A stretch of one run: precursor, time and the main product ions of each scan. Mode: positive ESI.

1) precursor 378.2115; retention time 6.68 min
(99.0759,50.5)
(101.1046,24.6)
(113.0643,45.1)
(123.1649,31.2)
(137.1423,22.3)
(141.1416,33.8)
(151.0434,13.8)
(157.0980,52.3)
(248.1428,37.7)
(318.2814,16.9)
(342.1298,18.1)
(343.2516,18.7)
(360.3260,100.0)
(361.3058,78.7)

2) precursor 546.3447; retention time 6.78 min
(184.1217,22.7)
(185.1026,6.1)
(527.4242,100.0)
(528.3758,20.4)
(529.4000,1.8)

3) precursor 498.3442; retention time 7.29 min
(125.0440,1.7)
(184.0859,100.0)
(185.0877,35.7)
(186.0906,12.8)
(479.4266,93.5)
(480.3970,55.4)
(481.3989,1.3)

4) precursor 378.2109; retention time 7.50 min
(97.0491,41.9)
(98.9909,73.8)
(101.1305,26.3)
(111.1134,30.6)
(113.0899,34.3)
(115.1169,33.1)
(123.1098,25.9)
(141.0821,35.7)
(157.0357,45.8)
(248.2229,38.8)
(343.2577,24.8)
(359.3952,37.0)
(360.3690,100.0)
(361.1919,73.3)

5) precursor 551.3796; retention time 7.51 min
(104.1068,1.6)
(146.9816,100.0)
(272.2958,1.2)
(345.3269,1.9)
(346.3327,56.6)
(368.3142,5.9)
(491.3014,2.9)
(492.3067,99.3)
(551.3812,19.9)

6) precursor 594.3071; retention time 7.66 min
(184.0963,16.2)
(240.1153,2.3)
(431.3341,3.8)
(475.2805,8.7)
(478.3842,11.3)
(520.4039,1.6)
(534.3430,100.0)
(535.2939,23.2)
(557.5298,1.9)
(558.6144,1.9)
(559.4556,2.8)
(575.5889,12.0)
(576.5405,13.3)
(577.4659,5.0)

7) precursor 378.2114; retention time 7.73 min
(99.0690,40.0)
(113.0506,31.8)
(115.0977,39.2)
(123.1445,20.2)
(141.1608,17.4)
(155.0996,17.4)
(156.9967,38.9)
(171.1460,17.9)
(195.1320,24.4)
(248.1648,29.8)
(284.3141,17.9)
(359.3858,28.3)
(360.2769,100.0)
(361.2548,82.7)

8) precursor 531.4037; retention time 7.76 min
(104.1065,39.5)
(105.1097,11.1)
(106.1100,1.2)
(124.9996,1.9)
(184.0729,100.0)
(185.0765,33.9)
(186.0771,18.1)
(258.1098,1.4)
(347.3362,1.9)
(348.3377,1.9)
(512.3909,7.5)
(513.3938,8.2)
(531.4030,15.2)

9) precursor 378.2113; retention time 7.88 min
(97.1150,24.0)
(99.0387,44.5)
(111.0642,16.4)
(113.0489,24.0)
(115.0549,37.1)
(123.0967,25.1)
(157.1370,30.8)
(195.1693,37.2)
(196.2367,15.4)
(248.0656,29.4)
(343.1763,21.9)
(359.4036,32.2)
(360.2449,100.0)
(361.2520,47.2)

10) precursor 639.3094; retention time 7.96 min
(337.0231,3.1)
(338.0258,3.1)
(339.0269,2.0)
(393.0848,5.5)
(394.0886,9.4)
(395.0901,6.7)
(471.1226,2.7)
(525.1807,2.9)
(526.1827,17.6)
(527.1852,30.4)
(581.2414,2.9)
(582.2446,33.5)
(583.2477,100.0)
(639.3098,15.1)

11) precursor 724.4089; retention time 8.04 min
(480.3574,17.5)
(593.4891,17.4)
(594.4636,27.7)
(635.4145,19.6)
(650.4948,17.6)
(663.5180,35.7)
(664.4351,35.7)
(666.2961,17.3)
(689.5303,18.2)
(693.9338,19.4)
(705.4836,25.9)
(706.6511,100.0)
(707.5736,52.1)
(716.1259,44.3)

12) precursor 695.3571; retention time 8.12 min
(184.1438,100.0)
(307.2449,30.4)
(435.4095,26.0)
(451.0912,20.5)
(565.3708,36.4)
(619.4865,22.3)
(621.4967,21.4)
(634.5657,22.5)
(635.4656,45.2)
(637.4812,35.7)
(660.4053,27.6)
(676.7261,24.5)
(677.5771,79.1)
(678.4602,35.4)

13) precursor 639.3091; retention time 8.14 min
(359.0984,5.9)
(509.3635,1.7)
(526.3373,2.8)
(527.1933,2.3)
(581.4168,3.1)
(582.3065,25.8)
(583.2733,100.0)
(621.4108,2.9)

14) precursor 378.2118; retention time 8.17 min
(97.0863,6.0)
(111.0689,2.9)
(113.1027,4.8)
(115.0534,5.6)
(123.1355,4.3)
(141.0639,3.0)
(157.0656,5.2)
(195.2465,4.9)
(248.2205,2.5)
(319.2531,100.0)
(320.2246,4.3)
(359.3623,5.7)
(360.3574,12.8)
(361.3231,10.0)

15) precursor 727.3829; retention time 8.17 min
(123.0415,1.1)
(181.0829,1.0)
(184.0733,2.4)
(313.1194,1.0)
(369.1816,11.9)
(370.1841,1.9)
(557.2062,5.4)
(558.2071,1.6)
(613.2680,42.1)
(614.2724,11.9)
(669.3298,100.0)
(670.3350,32.9)
(671.3400,3.4)
(727.3826,26.0)

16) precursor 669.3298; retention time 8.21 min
(181.0257,15.7)
(189.0308,2.5)
(227.0465,2.8)
(245.0932,7.4)
(283.1089,11.2)
(313.1193,28.1)
(339.1712,3.0)
(353.1870,2.8)
(369.1816,98.2)
(383.1975,3.3)
(501.1429,4.2)
(557.2055,55.6)
(613.2680,100.0)
(669.3300,47.0)

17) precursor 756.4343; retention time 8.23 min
(107.8870,2.1)
(153.0222,2.5)
(166.9746,2.8)
(272.1213,2.3)
(288.3055,2.2)
(369.1827,12.9)
(457.2496,2.1)
(540.9761,2.3)
(551.6874,2.1)
(557.2027,9.5)
(611.3097,2.2)
(613.2693,44.8)
(669.3303,100.0)
(756.4372,12.5)

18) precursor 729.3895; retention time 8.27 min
(629.7480,1.4)
(669.5093,12.4)
(670.4547,85.2)
(671.4324,100.0)
(711.5046,1.8)

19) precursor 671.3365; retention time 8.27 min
(181.0257,19.8)
(283.1089,9.6)
(313.1193,23.5)
(314.1229,19.1)
(369.1818,58.9)
(370.1854,79.4)
(371.1878,17.1)
(557.2062,13.8)
(558.2085,51.9)
(559.2111,18.5)
(613.2673,13.0)
(614.2709,100.0)
(615.2746,42.3)
(671.3361,22.6)

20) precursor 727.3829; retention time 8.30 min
(157.1704,2.2)
(183.8630,2.4)
(200.1581,2.3)
(284.9621,2.2)
(369.1798,6.5)
(424.6889,2.6)
(433.7278,2.4)
(537.8247,2.6)
(557.2042,4.0)
(558.2239,2.8)
(613.2669,30.6)
(669.3300,100.0)
(727.3820,39.0)

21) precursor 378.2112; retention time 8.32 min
(97.0639,32.5)
(99.0389,49.9)
(113.0750,25.9)
(115.0811,41.0)
(123.0764,28.2)
(141.1135,22.9)
(157.0934,28.2)
(195.1273,22.9)
(248.1310,34.1)
(318.2424,61.5)
(319.2688,100.0)
(359.3692,37.6)
(360.3691,91.4)
(361.2007,52.5)

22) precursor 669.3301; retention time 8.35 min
(181.0258,16.0)
(189.0309,2.5)
(227.0468,2.6)
(245.0934,7.1)
(283.1091,11.0)
(313.1195,29.1)
(339.1713,3.3)
(353.1874,2.5)
(369.1818,100.0)
(383.1974,3.3)
(501.1428,3.8)
(557.2059,54.9)
(613.2684,99.2)
(669.3304,45.4)

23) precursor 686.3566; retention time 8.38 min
(184.2254,3.5)
(431.2517,5.0)
(459.4121,3.2)
(556.4380,5.2)
(583.1065,3.1)
(609.5328,3.3)
(626.6501,3.9)
(627.5752,5.9)
(642.3011,3.6)
(650.6639,3.4)
(651.6415,9.3)
(667.6667,4.5)
(668.6813,17.1)
(669.5379,100.0)

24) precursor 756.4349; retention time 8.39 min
(626.5043,3.2)
(635.4269,3.5)
(669.4035,100.0)
(696.4581,4.4)
(697.4500,6.3)
(698.5331,4.3)
(712.4943,3.6)
(720.5896,4.2)
(721.6118,8.1)
(737.5831,4.2)
(738.6351,17.7)
(739.5994,8.3)
(747.1078,5.5)
(747.7938,4.8)

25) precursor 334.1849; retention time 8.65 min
(99.0074,16.6)
(101.0306,34.2)
(113.0947,24.9)
(115.0111,25.2)
(123.0941,13.2)
(149.1555,18.1)
(157.1686,20.4)
(169.0893,18.5)
(171.0575,26.7)
(274.1510,23.2)
(289.2368,12.4)
(299.0814,25.4)
(316.2619,70.9)
(317.1765,100.0)

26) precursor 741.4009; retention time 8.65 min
(123.0415,8.9)
(133.0857,10.3)
(137.0571,3.7)
(181.0831,4.5)
(184.0726,3.6)
(195.0994,3.6)
(237.1089,5.3)
(295.1511,4.2)
(309.2780,33.5)
(310.2813,38.1)
(369.1817,11.8)
(627.2825,35.9)
(683.3461,100.0)
(741.3936,37.8)

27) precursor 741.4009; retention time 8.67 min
(283.2552,1.4)
(309.2186,11.3)
(310.3217,3.1)
(497.2238,1.4)
(522.4606,1.7)
(553.4528,1.3)
(611.4646,3.7)
(653.4977,2.1)
(681.2416,4.4)
(683.4004,100.0)
(705.3663,1.3)
(722.5811,1.6)
(723.5914,29.4)
(724.5539,14.5)

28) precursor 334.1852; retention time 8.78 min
(97.0764,44.2)
(99.1316,17.5)
(113.1380,25.4)
(115.1280,18.8)
(131.0139,14.4)
(149.0364,19.2)
(167.1299,14.8)
(169.1593,28.8)
(171.1259,15.7)
(215.1745,27.8)
(274.2559,20.8)
(299.1821,26.7)
(316.2783,73.3)
(317.1837,100.0)

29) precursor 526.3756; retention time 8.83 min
(125.0097,2.3)
(184.1036,100.0)
(185.0683,35.6)
(186.0478,19.1)
(283.3370,1.6)
(327.2704,1.1)
(466.3394,1.2)
(507.4507,52.2)
(508.4204,89.6)
(509.4314,13.0)

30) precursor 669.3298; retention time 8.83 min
(181.0263,26.0)
(189.0314,4.3)
(245.0940,10.4)
(283.1099,14.9)
(313.1203,36.2)
(314.1237,5.0)
(369.1826,100.0)
(370.1862,17.9)
(501.1441,4.4)
(557.2072,49.2)
(558.2097,12.6)
(613.2698,70.8)
(614.2729,21.9)
(669.3320,27.6)

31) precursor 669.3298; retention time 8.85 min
(369.4184,11.9)
(557.3945,11.9)
(613.4731,100.0)

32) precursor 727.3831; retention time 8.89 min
(367.2065,34.9)
(395.3137,26.3)
(453.3371,24.8)
(495.4099,31.1)
(539.3238,24.3)
(597.4436,63.5)
(629.2891,27.9)
(639.1546,32.7)
(667.4824,63.9)
(668.5881,29.2)
(669.4509,100.0)
(683.5640,27.3)
(709.5309,68.4)
(710.4800,35.7)

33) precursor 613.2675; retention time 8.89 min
(181.0257,7.7)
(189.0308,5.5)
(227.0465,6.0)
(239.0466,2.4)
(245.0933,8.9)
(257.0568,2.5)
(283.1089,12.7)
(297.1246,2.9)
(313.1192,100.0)
(327.1351,2.6)
(369.1817,25.1)
(501.1428,8.1)
(557.2056,65.6)
(613.2681,24.5)

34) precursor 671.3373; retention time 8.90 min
(181.0258,19.9)
(283.1092,9.6)
(313.1195,23.0)
(314.1230,21.0)
(369.1819,58.7)
(370.1855,78.6)
(371.1881,16.7)
(557.2062,14.7)
(558.2087,53.1)
(559.2114,17.2)
(613.2668,12.5)
(614.2712,100.0)
(615.2750,38.3)
(671.3350,21.0)

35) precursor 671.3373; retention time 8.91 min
(369.1902,4.1)
(370.1949,5.1)
(371.1689,1.0)
(557.2366,1.7)
(558.2410,6.1)
(559.2504,2.0)
(613.7153,21.8)
(614.4313,100.0)
(615.2565,23.6)

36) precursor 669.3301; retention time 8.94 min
(181.0257,17.5)
(189.0305,3.0)
(227.0462,2.8)
(245.0933,7.7)
(283.1089,12.5)
(313.1192,31.5)
(339.1716,2.9)
(353.1864,2.3)
(369.1816,100.0)
(383.1972,3.1)
(501.1434,3.7)
(557.2054,55.8)
(613.2678,90.8)
(669.3300,39.8)

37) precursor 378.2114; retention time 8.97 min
(99.0751,60.4)
(111.0416,21.8)
(113.0695,39.6)
(115.0667,37.4)
(121.1395,16.0)
(139.1343,14.2)
(141.1789,33.5)
(157.0987,57.4)
(248.3091,39.5)
(287.1825,13.2)
(318.2433,39.8)
(343.2753,23.9)
(360.3450,100.0)
(361.3601,97.2)

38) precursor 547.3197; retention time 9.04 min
(417.2874,11.0)
(433.3930,9.6)
(459.4045,8.0)
(485.3909,5.9)
(487.3861,86.4)
(488.3669,38.4)
(489.4443,8.5)
(501.5028,5.1)
(503.4760,5.8)
(511.4642,7.1)
(528.4869,21.6)
(529.4822,100.0)
(530.4385,23.1)
(538.1707,7.2)

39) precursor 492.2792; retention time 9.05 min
(113.0555,9.1)
(123.1105,13.9)
(157.1205,10.7)
(362.2967,13.7)
(429.2744,8.6)
(432.3186,21.2)
(447.5082,12.6)
(456.5585,13.2)
(457.3026,18.9)
(473.4218,77.4)
(474.4375,100.0)
(475.3682,46.1)
(483.2433,17.1)
(483.9473,9.8)

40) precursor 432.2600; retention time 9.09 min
(321.0037,7.5)
(323.0586,3.5)
(345.2049,3.4)
(356.2735,3.2)
(373.0949,7.4)
(375.2522,4.2)
(387.3530,8.6)
(389.3787,4.4)
(397.3493,10.0)
(398.2908,4.9)
(405.4039,5.4)
(414.4226,10.7)
(415.3654,100.0)
(416.2740,36.8)

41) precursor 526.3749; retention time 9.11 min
(185.1370,10.9)
(186.1610,2.1)
(507.4792,100.0)
(508.2458,33.3)

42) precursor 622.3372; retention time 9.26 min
(184.1005,8.3)
(339.3365,19.9)
(340.3224,28.3)
(341.3276,20.3)
(481.4798,6.4)
(503.4308,10.0)
(506.3913,14.5)
(561.6138,7.2)
(562.4333,100.0)
(563.4564,18.9)
(603.5284,11.7)
(604.5629,29.7)
(605.5067,11.2)
(613.2314,10.7)

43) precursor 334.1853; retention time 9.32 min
(99.0930,26.3)
(101.0820,37.0)
(111.1152,12.4)
(123.0940,13.2)
(149.0938,30.0)
(155.0864,13.1)
(157.1058,19.5)
(167.1036,14.9)
(169.0944,23.6)
(171.1394,27.0)
(215.1616,20.8)
(299.1472,12.6)
(316.2387,57.9)
(317.2368,100.0)

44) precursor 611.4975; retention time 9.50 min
(355.1203,20.4)
(367.2017,20.3)
(418.4433,65.4)
(473.4754,26.5)
(481.3959,34.4)
(523.3939,22.6)
(526.4235,25.4)
(551.2910,42.9)
(553.3970,36.0)
(558.4949,47.8)
(579.4531,20.3)
(592.5190,20.1)
(593.4753,100.0)
(594.4609,38.0)

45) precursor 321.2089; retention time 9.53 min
(123.1193,6.9)
(137.0842,5.5)
(191.0845,5.2)
(193.1506,6.2)
(221.2175,5.3)
(233.0833,14.0)
(261.1778,17.7)
(263.1256,13.1)
(275.1570,16.2)
(277.1967,6.8)
(279.1888,11.1)
(285.1995,17.9)
(303.2289,100.0)
(304.1347,8.3)

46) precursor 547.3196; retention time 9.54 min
(309.3868,9.4)
(321.2151,5.5)
(417.4237,15.3)
(459.3793,12.9)
(485.5247,7.9)
(487.4062,44.4)
(488.3695,17.0)
(489.4156,13.3)
(503.5285,7.8)
(511.5057,13.7)
(512.4354,8.8)
(528.6719,37.6)
(529.5048,100.0)
(530.3950,23.8)

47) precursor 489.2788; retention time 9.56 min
(321.2805,6.2)
(361.2563,7.1)
(401.3709,16.0)
(415.3779,7.9)
(429.2974,21.1)
(431.3453,21.5)
(443.4602,8.3)
(445.3453,17.9)
(453.3618,16.4)
(454.3250,9.9)
(470.4417,14.4)
(471.3862,100.0)
(472.3452,32.3)
(480.8427,40.2)

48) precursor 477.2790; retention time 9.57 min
(283.3441,5.4)
(347.2998,6.2)
(377.2789,5.3)
(389.3362,4.3)
(415.3750,5.1)
(417.3529,12.0)
(419.3987,8.0)
(421.2233,4.7)
(431.4568,7.2)
(441.4021,22.1)
(442.2844,5.3)
(458.5206,16.4)
(459.3726,100.0)
(460.3044,26.0)

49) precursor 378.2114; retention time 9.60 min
(97.1317,38.1)
(99.1189,57.8)
(101.1237,23.7)
(111.1199,18.8)
(113.0573,25.7)
(115.1352,43.7)
(123.1204,25.9)
(141.1257,27.7)
(157.0648,33.6)
(248.1925,25.9)
(343.2646,37.0)
(359.3248,25.7)
(360.2531,100.0)
(361.1985,67.4)

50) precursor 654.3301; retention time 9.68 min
(283.2636,2.5)
(309.2748,2.7)
(310.2791,5.3)
(329.0963,7.6)
(330.0992,6.6)
(373.1874,7.0)
(374.1906,3.5)
(409.0622,9.2)
(410.0679,8.1)
(541.1556,13.1)
(542.1594,50.1)
(597.2180,14.9)
(598.2220,100.0)
(637.3030,20.7)

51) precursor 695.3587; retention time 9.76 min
(409.2452,34.0)
(451.3196,40.3)
(521.4116,28.1)
(565.3145,58.1)
(581.3791,27.6)
(607.4417,40.5)
(621.3340,25.8)
(635.4174,76.4)
(637.3566,45.4)
(651.2890,34.0)
(660.5118,36.1)
(676.5099,44.1)
(677.4177,100.0)
(678.4010,31.1)

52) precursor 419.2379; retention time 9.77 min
(275.2062,9.8)
(293.3033,12.3)
(303.2815,6.3)
(305.2389,7.4)
(307.3056,6.5)
(321.3033,6.1)
(331.2582,8.8)
(359.2757,19.7)
(361.3248,7.8)
(363.2493,19.2)
(383.2983,12.9)
(384.2118,7.0)
(401.3767,100.0)
(402.2766,17.0)

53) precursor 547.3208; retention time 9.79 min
(309.2520,9.5)
(417.3455,17.0)
(459.4156,9.6)
(473.3303,6.0)
(487.3360,22.6)
(488.2947,6.8)
(489.2997,11.0)
(501.3820,6.7)
(503.3292,6.5)
(511.4615,11.2)
(512.2538,12.2)
(528.5232,32.5)
(529.4180,100.0)
(530.4620,28.7)

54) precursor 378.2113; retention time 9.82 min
(99.1076,59.0)
(101.1311,22.3)
(111.1357,22.0)
(113.1447,31.6)
(115.1168,55.8)
(123.1408,40.7)
(141.1353,30.9)
(157.1764,42.4)
(248.2720,29.7)
(290.1970,16.6)
(318.1748,17.0)
(343.2434,17.3)
(360.3199,97.2)
(361.2092,100.0)

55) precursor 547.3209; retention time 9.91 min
(95.0854,68.6)
(97.0643,79.8)
(99.0439,59.1)
(104.1067,79.2)
(109.1009,100.0)
(123.0411,94.9)
(123.0806,58.5)
(123.1167,56.6)
(133.0851,74.5)
(181.0831,71.3)
(255.1189,66.0)
(309.2789,82.1)
(487.2734,70.9)
(488.2835,92.7)

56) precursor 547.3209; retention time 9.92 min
(309.3431,5.7)
(403.4160,5.4)
(417.3745,16.3)
(447.4008,6.9)
(459.4073,10.8)
(487.3682,27.7)
(488.4352,5.4)
(489.3969,11.4)
(501.4662,5.8)
(503.3817,8.6)
(511.4725,10.2)
(528.4988,34.9)
(529.4666,100.0)
(530.4192,32.1)

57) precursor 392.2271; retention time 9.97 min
(97.0801,17.1)
(99.0603,25.9)
(113.1028,30.1)
(115.1396,15.5)
(149.0616,33.4)
(150.1212,16.2)
(157.0826,23.3)
(279.2246,16.9)
(280.2130,25.3)
(332.2518,19.3)
(357.2117,39.0)
(373.3075,29.6)
(374.3429,100.0)
(375.2472,93.0)

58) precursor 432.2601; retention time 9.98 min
(313.3468,4.5)
(321.0383,11.2)
(322.8882,6.4)
(345.2248,5.3)
(373.3378,9.8)
(375.3797,7.6)
(377.2997,4.6)
(387.3898,7.6)
(397.3019,11.5)
(398.2587,5.2)
(405.4829,4.9)
(414.3735,7.1)
(415.3879,100.0)
(416.2717,35.4)

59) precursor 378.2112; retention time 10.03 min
(99.0725,61.1)
(111.0533,25.0)
(115.1278,39.1)
(123.1538,29.8)
(139.1620,11.2)
(141.1088,24.2)
(142.1471,14.5)
(155.0745,14.0)
(157.0247,47.6)
(248.2461,22.3)
(318.2668,34.2)
(343.2321,16.5)
(360.3117,100.0)
(361.2083,64.2)

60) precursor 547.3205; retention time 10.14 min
(123.0790,4.8)
(309.2581,4.4)
(417.2768,9.6)
(447.2457,7.0)
(459.4226,7.3)
(473.3404,4.9)
(487.4019,16.4)
(489.3839,9.6)
(501.4127,3.9)
(511.2959,12.2)
(512.3412,5.6)
(528.6687,42.6)
(529.5176,100.0)
(530.4634,32.1)

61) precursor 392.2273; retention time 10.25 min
(99.1360,24.6)
(113.1140,35.9)
(123.1312,14.5)
(149.0179,53.5)
(150.0985,20.7)
(157.1341,29.2)
(262.3078,13.1)
(279.2788,19.2)
(280.2412,28.4)
(329.2734,13.0)
(332.2160,13.7)
(357.2865,35.8)
(374.3285,96.5)
(375.2208,100.0)

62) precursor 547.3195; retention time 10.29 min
(309.3072,7.6)
(403.3456,7.6)
(417.2294,13.1)
(459.3840,9.8)
(473.3861,7.8)
(487.1152,19.8)
(489.4322,9.8)
(501.4218,6.2)
(504.5779,8.2)
(511.4115,10.2)
(512.3535,13.2)
(528.6664,65.7)
(529.5089,100.0)
(530.3848,37.1)

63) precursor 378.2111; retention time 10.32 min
(95.1239,16.1)
(97.1009,24.5)
(99.0670,42.4)
(101.0077,18.8)
(113.0175,29.3)
(115.1273,35.3)
(123.0360,33.0)
(141.0424,33.7)
(157.1021,33.0)
(248.1942,36.6)
(274.2328,21.6)
(318.3307,11.6)
(360.3085,100.0)
(361.2023,63.7)

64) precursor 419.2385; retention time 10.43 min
(95.0848,59.9)
(99.0433,39.9)
(109.1007,100.0)
(111.1167,35.3)
(113.0586,33.5)
(121.1012,40.4)
(123.0801,88.0)
(123.1165,76.7)
(137.1326,46.0)
(149.0227,36.1)
(151.1482,84.8)
(321.2791,42.8)
(331.1917,34.5)
(401.3367,65.8)

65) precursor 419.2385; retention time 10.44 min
(275.1970,12.2)
(293.2948,9.7)
(307.3359,11.3)
(319.1265,6.8)
(321.3489,9.2)
(331.3177,10.6)
(359.1951,24.5)
(361.3093,15.6)
(363.2645,15.3)
(373.3654,8.9)
(383.3265,16.8)
(400.6511,10.9)
(401.3560,100.0)
(402.2133,28.5)

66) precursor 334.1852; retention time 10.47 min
(97.0918,28.9)
(99.1258,21.8)
(101.0536,33.5)
(109.0860,17.0)
(113.0556,17.9)
(115.1131,19.6)
(149.1577,16.5)
(167.1764,18.5)
(169.1091,20.3)
(171.1534,23.2)
(274.2608,13.3)
(299.2117,15.1)
(316.3654,47.5)
(317.2177,100.0)

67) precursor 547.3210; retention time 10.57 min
(309.3106,4.8)
(417.3843,17.0)
(433.4357,7.3)
(459.3745,5.6)
(485.5311,4.9)
(487.3419,18.7)
(489.5018,12.1)
(501.4862,5.0)
(503.4161,7.9)
(510.6985,5.3)
(511.5090,14.2)
(528.5987,43.3)
(529.5698,100.0)
(530.4523,28.6)

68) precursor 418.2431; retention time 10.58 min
(275.1173,13.6)
(293.2558,10.5)
(331.2241,9.7)
(343.3735,7.1)
(359.2582,23.0)
(361.2801,13.7)
(363.2527,24.4)
(373.2981,6.7)
(375.4128,7.7)
(383.3236,13.0)
(384.3858,10.2)
(400.4133,12.1)
(401.3194,100.0)
(402.2885,35.7)

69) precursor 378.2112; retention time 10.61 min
(97.0719,43.4)
(99.0298,55.3)
(101.0806,16.2)
(111.0718,23.4)
(113.1105,32.4)
(115.0879,36.9)
(123.1660,43.8)
(141.1483,39.0)
(157.0440,25.5)
(248.1668,27.7)
(343.1795,22.9)
(359.2770,34.5)
(360.3107,100.0)
(361.1480,87.6)

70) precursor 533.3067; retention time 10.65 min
(391.3639,4.3)
(403.3569,9.6)
(417.3474,4.0)
(419.3613,5.1)
(445.2107,6.8)
(473.3104,17.3)
(475.3139,8.5)
(487.4005,7.0)
(497.5006,28.9)
(498.4995,5.6)
(514.7274,13.3)
(515.4666,100.0)
(516.3495,16.3)
(524.9186,16.5)

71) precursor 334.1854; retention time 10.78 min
(97.0937,17.1)
(101.0951,17.1)
(113.0025,11.8)
(115.0980,11.6)
(123.0581,8.7)
(149.1240,7.8)
(157.1499,11.6)
(167.0916,9.1)
(169.0992,10.4)
(170.9552,13.7)
(274.2704,8.2)
(299.2508,24.2)
(316.1559,36.1)
(317.2834,100.0)

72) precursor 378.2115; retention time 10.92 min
(97.0437,33.2)
(99.0266,50.2)
(101.0650,21.0)
(110.9768,25.0)
(113.0591,31.7)
(115.1106,30.1)
(123.0207,32.3)
(141.0353,21.6)
(157.0641,22.5)
(318.2690,18.9)
(343.2236,16.6)
(359.2832,29.3)
(360.2582,100.0)
(361.2329,68.3)

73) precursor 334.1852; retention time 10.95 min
(99.0379,7.0)
(111.1438,6.4)
(113.0744,7.5)
(123.0764,8.2)
(149.1195,7.0)
(169.1676,16.7)
(171.1165,6.7)
(215.1789,8.1)
(224.2510,6.3)
(252.1948,7.8)
(298.2040,6.4)
(299.2484,23.1)
(316.2462,25.5)
(317.2615,100.0)

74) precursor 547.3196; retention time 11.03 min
(417.2808,12.7)
(459.1847,11.0)
(473.2599,5.5)
(485.4707,6.5)
(487.4355,16.4)
(488.5891,5.1)
(489.4356,13.1)
(501.3478,6.1)
(503.4485,5.0)
(511.4887,8.9)
(512.4000,7.1)
(528.5783,33.3)
(529.4709,100.0)
(530.4334,32.6)

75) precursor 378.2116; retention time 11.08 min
(97.0674,44.9)
(101.0533,30.2)
(111.1372,30.3)
(115.0639,50.9)
(123.1347,29.8)
(141.1486,33.3)
(156.9935,58.2)
(231.1636,18.8)
(248.2235,38.5)
(318.3029,25.5)
(342.3677,19.7)
(343.2759,37.2)
(360.3581,100.0)
(361.2091,91.3)

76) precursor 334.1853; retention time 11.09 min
(99.0880,10.9)
(101.0566,24.8)
(109.0838,11.2)
(111.0879,9.1)
(113.1216,12.3)
(148.9928,9.4)
(155.1879,9.8)
(157.1015,11.2)
(169.0790,16.7)
(170.8313,15.7)
(215.1671,12.9)
(299.2094,22.5)
(316.2540,40.5)
(317.1976,100.0)

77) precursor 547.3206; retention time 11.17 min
(417.3031,8.2)
(459.2719,9.9)
(471.3175,3.8)
(473.4159,6.0)
(487.4173,14.2)
(489.4955,9.7)
(501.5696,4.8)
(503.5219,5.7)
(511.4413,8.2)
(512.3589,8.2)
(515.5731,3.9)
(528.5939,34.1)
(529.5370,100.0)
(530.4610,29.2)

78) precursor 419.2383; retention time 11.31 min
(95.0852,79.6)
(97.0644,58.1)
(109.1009,81.6)
(111.0787,48.1)
(123.0802,100.0)
(123.1162,91.8)
(133.0867,74.4)
(137.0959,57.6)
(137.1327,48.3)
(298.2959,41.8)
(307.1056,44.3)
(359.1844,67.9)
(401.2301,43.4)
(401.3365,91.7)

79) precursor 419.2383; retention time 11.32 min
(195.0994,18.5)
(275.1505,9.3)
(319.2342,9.1)
(331.2487,14.6)
(357.4362,8.6)
(359.2964,23.8)
(361.2506,10.1)
(363.2531,17.8)
(373.3350,8.5)
(375.2448,11.7)
(383.2792,13.5)
(384.2651,6.8)
(401.3288,100.0)
(402.2306,27.8)

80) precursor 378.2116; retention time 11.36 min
(97.1217,22.2)
(99.1116,43.4)
(101.0881,19.6)
(113.1307,20.1)
(115.0323,35.1)
(123.1015,23.6)
(141.1815,19.1)
(157.1430,34.3)
(248.1832,30.4)
(318.3605,13.7)
(343.1717,24.8)
(359.4376,25.5)
(360.3095,100.0)
(361.1555,68.4)

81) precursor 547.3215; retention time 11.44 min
(415.2366,5.1)
(417.4245,12.8)
(459.4597,7.8)
(485.4380,4.8)
(487.3945,13.8)
(489.3605,11.2)
(501.3860,12.2)
(502.4458,5.2)
(503.4995,5.1)
(511.4820,7.5)
(512.4076,5.4)
(528.7155,27.4)
(529.5370,100.0)
(530.3796,30.4)

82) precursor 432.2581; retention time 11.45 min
(313.2928,12.3)
(321.1089,14.3)
(322.9539,9.5)
(345.2785,13.2)
(371.3293,10.2)
(373.2349,13.2)
(375.1955,11.3)
(387.3825,10.2)
(397.3886,14.2)
(398.3399,13.6)
(414.4017,10.6)
(415.3034,92.3)
(416.2487,100.0)
(424.8418,7.2)

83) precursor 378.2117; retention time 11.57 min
(95.0587,20.4)
(99.0432,43.2)
(101.1368,19.4)
(113.1543,29.0)
(115.1230,31.4)
(123.1481,35.0)
(137.1562,20.2)
(141.1290,31.1)
(157.1825,40.9)
(248.2018,28.1)
(318.2373,20.8)
(359.3684,34.0)
(360.2930,100.0)
(361.2064,76.9)

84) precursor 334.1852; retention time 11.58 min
(97.1230,20.4)
(99.0982,19.8)
(101.0246,32.3)
(109.1198,13.7)
(113.0916,18.5)
(115.1338,21.3)
(141.1500,13.1)
(149.1615,14.7)
(157.1174,14.6)
(167.1261,14.9)
(169.1415,19.3)
(299.2596,18.5)
(316.2582,48.7)
(317.2088,100.0)

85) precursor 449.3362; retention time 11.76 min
(291.3232,5.9)
(319.1530,11.4)
(335.2778,7.9)
(349.2172,7.2)
(361.3419,12.7)
(387.1169,8.1)
(389.3448,21.4)
(391.2646,14.6)
(403.3788,9.5)
(405.3292,7.0)
(413.3484,17.2)
(414.2922,6.1)
(431.3188,100.0)
(432.3241,16.2)

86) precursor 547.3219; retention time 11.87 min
(417.2272,16.9)
(459.4349,7.7)
(471.3595,4.5)
(473.2288,7.7)
(485.4475,4.5)
(487.3149,18.8)
(488.2647,4.3)
(489.2432,13.7)
(501.4678,6.1)
(511.5479,6.9)
(512.3576,6.7)
(528.5009,21.1)
(529.4762,100.0)
(530.3833,29.6)

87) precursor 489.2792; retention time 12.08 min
(317.1366,42.6)
(335.1458,14.3)
(377.1730,60.2)
(401.1665,14.8)
(429.3566,18.9)
(431.4156,11.2)
(433.3965,8.4)
(439.3926,6.3)
(445.3052,6.6)
(453.3708,16.9)
(470.5752,14.4)
(471.4238,100.0)
(472.3008,33.4)
(480.8423,33.9)

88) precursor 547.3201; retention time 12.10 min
(417.2708,14.8)
(459.4502,8.1)
(469.3793,5.2)
(471.3337,6.1)
(487.2522,18.9)
(489.3399,14.8)
(503.4330,7.3)
(511.4609,9.8)
(512.3722,10.1)
(515.5430,7.0)
(528.7010,39.8)
(529.4905,100.0)
(530.3998,35.2)
(538.2705,5.8)

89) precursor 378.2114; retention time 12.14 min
(97.0859,29.3)
(99.0492,73.0)
(101.0349,22.7)
(113.1210,47.0)
(115.0808,60.8)
(123.1116,30.6)
(141.1492,23.0)
(157.0808,29.8)
(248.2297,32.5)
(318.2743,23.1)
(343.2082,23.1)
(359.3391,26.4)
(360.2993,100.0)
(361.2023,67.6)

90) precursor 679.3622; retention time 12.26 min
(477.4003,15.4)
(479.3709,29.5)
(507.3576,22.2)
(537.3608,18.4)
(549.4245,60.1)
(565.3677,19.4)
(591.5091,24.9)
(603.5272,16.2)
(617.4653,14.4)
(619.3352,45.4)
(621.5032,18.4)
(644.5112,19.6)
(661.6260,96.7)
(662.6146,100.0)

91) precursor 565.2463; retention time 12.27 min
(104.1067,100.0)
(105.1099,3.7)
(124.9997,3.7)
(159.0802,1.4)
(184.0731,22.3)
(215.1426,3.8)
(223.0515,4.7)
(271.2053,4.5)
(279.1141,4.7)
(335.1743,1.6)
(377.0899,2.8)
(453.1222,4.3)
(509.1847,7.9)
(565.2470,9.3)

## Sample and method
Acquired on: LTQ Velos ETD
Study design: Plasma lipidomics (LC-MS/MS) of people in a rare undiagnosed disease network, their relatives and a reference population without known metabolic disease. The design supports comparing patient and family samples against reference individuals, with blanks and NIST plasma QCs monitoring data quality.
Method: LC-MS/MS lipidomics positive mode
Run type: pooled QC
Title: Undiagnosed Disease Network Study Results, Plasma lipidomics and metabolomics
